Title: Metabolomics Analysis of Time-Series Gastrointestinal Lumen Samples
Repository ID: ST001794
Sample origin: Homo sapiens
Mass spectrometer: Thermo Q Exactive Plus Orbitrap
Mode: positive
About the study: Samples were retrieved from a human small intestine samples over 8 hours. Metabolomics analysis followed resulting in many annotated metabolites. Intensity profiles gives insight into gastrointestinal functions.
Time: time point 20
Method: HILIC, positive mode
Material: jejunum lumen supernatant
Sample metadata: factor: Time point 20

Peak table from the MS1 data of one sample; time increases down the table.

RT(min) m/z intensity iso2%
8.22 282.143 5.0e5 -
8.22 249.083 2.0e5 -
8.22 447.160 1.9e5 -
8.23 227.101 1.6e6 -
8.23 270.146 3.6e5 -
8.23 320.125 2.8e5 -
8.23 314.172 2.8e5 -
8.23 209.090 2.6e5 -
8.23 298.138 2.4e5 -
8.23 359.266 2.1e5 -
8.23 361.209 1.7e5 -
8.23 118.087 2.1e6 -
8.23 72.081 1.6e6 -
8.23 137.038 6.7e5 -
8.23 214.035 5.3e5 -
8.23 214.151 4.4e5 -
8.23 187.108 3.4e5 -
8.23 349.111 2.9e5 -
8.23 276.156 2.3e5 -
8.23 198.088 2.0e5 -
8.24 254.112 1.5e6 -
8.25 269.162 1.0e6 -
8.25 138.044 7.8e5 -
8.25 232.130 7.1e5 -
8.25 239.102 2.1e5 -
8.26 100.112 6.8e5 -
8.26 115.123 1.4e6 -
8.27 269.111 5.4e5 -
8.27 291.093 2.3e5 -
8.28 247.130 1.4e6 -
8.28 60.045 5.4e5 -
8.28 229.119 4.3e5 -
8.29 281.114 4.6e5 -
8.29 244.094 4.5e5 -
8.29 320.183 2.5e5 -
8.29 266.075 1.8e5 -
8.31 90.977 2.3e5 -
8.32 116.107 1.9e6 -
8.32 77.039 1.6e6 -
8.32 70.065 9.0e5 -
8.32 134.118 8.0e5 -
8.32 226.952 2.4e5 -
8.32 381.177 1.6e5 -
8.32 266.161 1.7e6 -
8.32 129.103 2.8e5 -
8.32 178.946 2.3e5 -
8.33 156.964 4.4e5 -
8.34 118.062 9.2e5 -
8.35 306.167 4.2e5 -
8.35 173.030 2.2e5 -
8.35 318.167 2.1e5 -
8.36 83.061 1.1e6 -
8.36 246.146 4.2e5 -
8.36 151.048 2.2e5 -
8.36 118.087 2.3e6 -
8.36 102.128 2.0e6 -
8.36 115.123 1.4e6 -
8.36 429.209 2.2e5 -
8.36 275.075 2.0e5 -
8.36 268.128 1.9e5 -
8.37 125.097 1.3e6 -
8.37 217.119 1.1e6 -
8.37 239.101 2.4e5 -
8.37 384.151 1.7e5 -
8.37 422.107 1.7e5 -
8.38 335.096 1.6e6 -
8.38 164.030 1.1e6 -
8.38 142.048 5.6e5 -
8.38 305.070 2.3e5 -
8.38 298.005 1.6e5 -
8.39 269.162 1.4e6 -
8.39 102.055 6.9e5 -
8.39 95.061 6.9e5 -
8.39 79.092 4.9e5 -
8.39 147.079 3.4e5 -
8.39 408.150 2.3e5 -
8.39 310.102 2.1e5 -
8.39 124.091 2.1e5 -
8.39 203.114 1.9e5 -
8.40 173.093 1.5e6 -
8.40 169.061 7.2e5 -
8.40 107.087 4.5e5 -
8.40 489.283 4.3e5 -
8.40 244.130 3.0e5 -
8.40 310.140 2.3e5 -
8.40 332.123 1.8e5 -
8.40 348.178 1.6e5 -
8.41 269.112 5.5e5 -
8.41 291.095 3.1e5 -
8.42 118.066 1.9e6 -
8.42 247.130 9.1e5 -
8.42 288.156 4.3e5 -
8.42 369.175 2.2e5 -
8.42 347.193 1.6e5 -
8.43 214.036 4.5e5 -
8.43 148.043 3.4e5 -
8.44 214.102 9.2e5 -
8.44 100.112 6.8e5 -
8.44 214.148 6.0e5 -
8.44 488.273 1.6e5 -
8.44 115.123 1.3e6 -
8.44 333.178 5.4e5 -
8.44 349.111 4.5e5 -
8.44 355.160 2.3e5 -
8.45 102.128 2.1e6 -
8.45 214.030 4.5e5 -
8.46 77.039 1.5e6 -
8.46 161.093 1.1e6 -
8.46 183.075 4.6e5 -
8.46 311.125 2.8e5 -
8.46 205.057 1.8e5 -
8.47 273.109 3.4e5 -
8.47 90.977 1.9e5 -
8.47 232.130 1.7e5 -
8.47 115.123 1.2e6 -
8.47 88.112 5.2e5 -
8.47 214.150 5.1e5 -
8.47 95.049 4.7e5 -
8.47 249.083 1.8e5 -
8.47 296.125 1.6e5 -
8.48 77.039 1.6e6 -
8.48 72.081 1.6e6 -
8.48 205.119 9.3e5 -
8.48 265.122 2.5e5 -
8.48 142.004 1.9e5 -
8.49 306.167 5.2e5 -
8.49 328.149 2.3e5 -
8.49 304.151 1.7e5 -
8.50 76.039 6.9e5 -
8.50 214.146 5.1e5 -
8.50 214.031 4.7e5 -
8.50 79.021 2.7e5 -
8.51 76.039 1.4e6 -
8.51 224.114 3.0e5 -
8.51 74.085 2.8e5 -
8.51 337.112 2.3e5 -
8.52 120.004 9.8e5 -
8.52 114.092 9.2e5 -
8.52 202.069 4.0e5 -
8.52 101.079 5.0e5 -
8.53 88.112 5.6e5 -
8.54 102.128 2.2e6 -
8.54 406.133 7.1e5 -
8.54 367.162 2.9e5 -
8.54 311.133 2.8e5 -
8.54 289.152 2.4e5 -
8.54 389.144 1.7e5 -
8.54 115.123 1.1e6 -
8.54 268.128 4.7e5 -
8.55 118.065 2.3e6 -
8.55 365.106 1.5e6 -
8.55 246.146 8.6e5 -
8.56 70.065 4.9e5 -
8.56 360.151 1.8e5 -
8.57 255.096 3.0e5 -
8.57 90.977 2.4e5 -
8.58 233.113 1.4e6 -
8.58 263.075 3.7e5 -
8.59 115.123 1.0e6 -
8.59 144.983 8.9e5 -
8.59 245.114 1.6e6 -
8.59 267.096 3.2e5 -
8.60 213.085 2.8e5 -
8.61 118.087 2.1e6 -
8.61 77.039 1.7e6 -
8.61 191.103 6.7e5 -
8.61 214.148 6.6e5 -
8.61 88.112 5.5e5 -
8.61 431.385 2.5e5 -
8.61 391.236 1.6e5 -
8.62 102.128 2.1e6 -
8.62 90.092 4.8e5 -
8.62 361.173 2.7e5 -
8.62 306.167 2.3e5 -
8.62 80.948 1.7e5 -
8.63 118.066 1.9e6 -
8.63 60.045 5.4e5 -
8.63 90.977 2.7e5 -
8.63 98.097 2.4e5 -
8.63 226.952 2.0e5 -
8.63 287.245 1.7e5 -
8.63 115.123 1.1e6 -
8.63 70.065 4.8e5 -
8.63 214.145 4.1e5 -
8.65 334.162 1.7e5 -
8.66 146.981 4.2e5 -
8.66 210.018 5.0e5 -
8.66 184.986 2.3e5 -
8.67 228.197 2.0e5 -
8.67 388.182 1.6e5 -
8.68 149.027 2.1e5 -
8.69 173.093 3.1e5 -
8.69 174.104 2.1e5 -
8.69 214.113 1.8e5 -
8.69 406.133 1.6e5 -
8.69 188.036 1.5e6 5
8.69 84.045 6.9e5 -
8.69 264.120 2.6e5 -
8.69 198.125 1.8e5 -
8.69 622.209 1.7e5 -
8.70 118.087 2.2e6 -
8.70 115.123 1.0e6 -
8.70 214.031 5.3e5 -
8.70 232.130 4.4e5 -
8.70 104.107 2.7e5 -
8.70 537.196 2.5e5 -
8.70 448.144 1.9e5 -
8.71 122.097 8.5e5 -
8.71 191.041 5.7e5 -
8.71 296.067 4.8e5 -
8.71 315.128 3.9e5 -
8.71 254.112 3.1e5 -
8.71 337.111 1.9e5 -
8.71 453.176 1.8e5 -
8.71 64.526 1.6e5 -
8.72 84.045 1.9e6 -
8.72 134.075 1.4e6 -
8.72 89.076 1.1e6 -
8.72 173.084 9.2e5 -
8.72 151.048 6.0e5 -
8.72 185.033 3.6e5 -
8.72 87.063 3.5e5 -
8.72 342.142 3.5e5 -
8.72 545.294 2.0e5 -
8.72 101.071 1.9e5 -
8.72 383.155 1.6e5 -
8.72 151.102 1.8e6 -
8.72 320.160 1.0e6 -
8.72 88.070 8.4e5 -
8.72 325.191 7.2e5 -
8.72 156.080 6.9e5 -
8.72 157.064 4.6e5 -
8.72 190.064 4.5e5 -
8.72 106.103 2.7e5 -
8.72 364.124 2.0e5 -
8.73 203.103 2.2e6 -
8.73 102.128 2.0e6 -
8.73 567.276 2.7e5 -
8.73 303.146 2.6e5 -
8.74 196.072 7.5e5 -
8.74 347.173 2.3e5 -
8.75 284.123 2.2e5 -
8.76 262.141 2.9e5 -
8.76 214.033 5.7e5 -
8.76 431.215 2.0e5 -
8.76 347.194 1.9e5 -
8.76 318.107 1.6e5 -
8.77 95.049 5.2e5 -
8.77 381.176 2.0e5 -
8.78 252.096 1.2e6 -
8.78 115.123 8.7e5 -
8.78 264.120 5.5e5 -
8.78 245.114 3.8e5 -
8.78 266.112 3.7e5 -
8.78 230.114 3.5e5 -
8.78 225.086 3.4e5 -
8.78 227.103 2.2e5 -
8.78 267.096 2.0e5 -
8.79 244.130 1.8e6 -
8.79 63.064 6.3e5 -
8.79 150.014 4.6e5 -
8.79 302.136 3.3e5 -
8.79 91.058 3.2e5 -
8.79 88.039 2.1e5 -
8.79 128.032 1.9e5 -
8.80 153.033 7.9e5 -
8.80 60.045 7.0e5 -
8.80 280.058 2.0e5 -
8.80 217.155 1.8e5 -
8.80 108.063 1.6e5 -
8.80 72.081 1.7e6 -
8.80 406.133 1.6e6 -
8.80 213.085 9.3e5 -
8.80 191.103 9.3e5 -
8.80 235.067 1.6e5 -
8.81 277.128 3.1e5 -
8.81 322.188 3.0e5 -
8.81 397.171 3.0e5 -
8.82 288.204 7.6e5 -
8.83 106.050 1.0e6 -
8.83 114.092 7.7e5 -
8.83 88.112 5.9e5 -
8.83 74.109 2.6e5 -
8.83 195.123 2.4e5 -
8.83 307.188 1.6e5 -
8.84 115.123 9.5e5 -
8.84 90.092 6.5e5 -
8.85 177.025 7.7e5 -
8.85 180.044 3.7e5 -
8.86 462.221 3.6e5 -
8.86 259.073 2.3e5 -
8.86 270.107 1.7e5 -
8.87 136.080 2.2e6 -
8.87 319.141 1.4e6 -
8.87 75.100 1.3e6 -
8.87 269.162 7.4e5 -
8.87 297.118 6.9e5 -
8.87 88.070 3.7e5 -
8.87 87.056 3.7e5 -
8.87 237.091 3.5e5 -
8.87 157.056 3.0e5 -
8.87 214.151 2.6e5 -
8.87 484.203 2.6e5 -
8.87 290.136 2.5e5 -
8.87 116.035 1.8e5 -
8.87 156.050 1.6e5 -
8.87 516.229 1.6e5 -
8.88 135.082 1.8e6 -
8.88 406.133 1.6e6 -
8.88 87.063 1.2e6 -
8.88 89.076 4.4e5 -
8.88 312.118 2.8e5 -
8.88 171.017 2.6e5 -
8.88 384.151 2.6e5 -
8.88 275.136 1.8e5 -
8.88 134.065 1.7e5 -
8.88 90.074 1.6e5 -
8.88 72.081 1.6e6 -
8.88 240.096 1.6e6 -
8.88 130.050 1.6e6 -
8.88 260.198 1.4e6 -
8.88 361.199 1.2e6 -
8.88 84.045 1.1e6 -
8.88 152.083 9.3e5 -
8.88 200.104 8.8e5 -
8.88 150.073 7.3e5 -
8.88 86.057 7.1e5 -
8.88 105.074 7.0e5 -
8.88 88.070 6.0e5 -
8.88 398.205 5.3e5 -
8.88 294.182 5.0e5 -
8.88 757.315 3.8e5 -
8.88 102.055 3.3e5 -
8.88 107.087 3.2e5 -
8.88 302.136 3.0e5 -
8.88 346.162 1.9e5 -
8.88 355.160 1.9e5 -
8.88 256.070 1.6e5 -
8.89 173.062 1.8e6 -
8.89 175.074 9.7e5 -
8.89 170.043 7.3e5 -
8.89 304.151 4.4e5 -
8.89 543.239 1.5e5 -
8.90 214.149 6.2e5 -
8.90 195.044 5.4e5 -
8.90 594.288 3.4e5 -
8.90 326.133 1.7e5 -
8.90 155.051 1.6e5 -
8.90 333.193 1.6e5 -
8.91 116.107 1.1e6 -
8.91 201.088 9.9e5 -
8.91 326.183 8.3e5 -
8.91 456.294 4.7e5 -
8.91 192.025 2.3e5 -
8.91 197.056 2.1e5 -
8.91 404.194 1.9e5 -
8.91 382.171 1.7e5 -
8.91 241.080 1.5e6 -
8.91 431.385 2.3e5 -
8.91 420.186 2.3e5 -
8.92 219.098 1.3e6 -
8.92 334.162 2.6e5 -
8.92 367.122 2.2e5 -
8.92 368.155 1.6e5 -
8.93 115.123 9.7e5 -
8.93 288.204 6.6e5 -
8.93 221.114 6.5e5 -
8.93 100.112 5.9e5 -
8.93 243.096 4.3e5 -
8.93 214.061 2.9e5 -
8.93 356.144 1.6e5 -
8.94 176.103 2.1e6 -
8.94 199.069 1.3e6 -
8.94 177.087 1.3e6 -
8.94 159.077 8.9e5 -
8.94 552.192 2.7e5 -
8.94 380.155 1.6e5 -
8.95 60.045 6.2e5 -
8.95 229.080 6.8e5 -
8.95 207.098 2.1e5 -
8.96 540.203 2.8e5 -
8.96 433.094 1.9e5 -
8.97 97.029 7.7e5 -
8.97 214.145 5.3e5 -
8.97 230.115 2.3e5 -
8.98 519.205 2.0e5 -
8.98 216.064 2.0e5 -
8.98 214.068 1.9e5 -
8.98 78.042 1.7e5 -
8.99 709.229 1.1e6 -
8.99 401.178 7.5e5 -
8.99 260.198 5.2e5 -
8.99 495.210 4.1e5 -
8.99 78.578 4.1e5 -
8.99 490.178 3.9e5 -
8.99 91.275 3.5e5 -
8.99 264.120 2.0e5 -
8.99 91.276 2.0e5 -
8.99 568.198 1.9e5 -
8.99 546.215 1.8e5 -
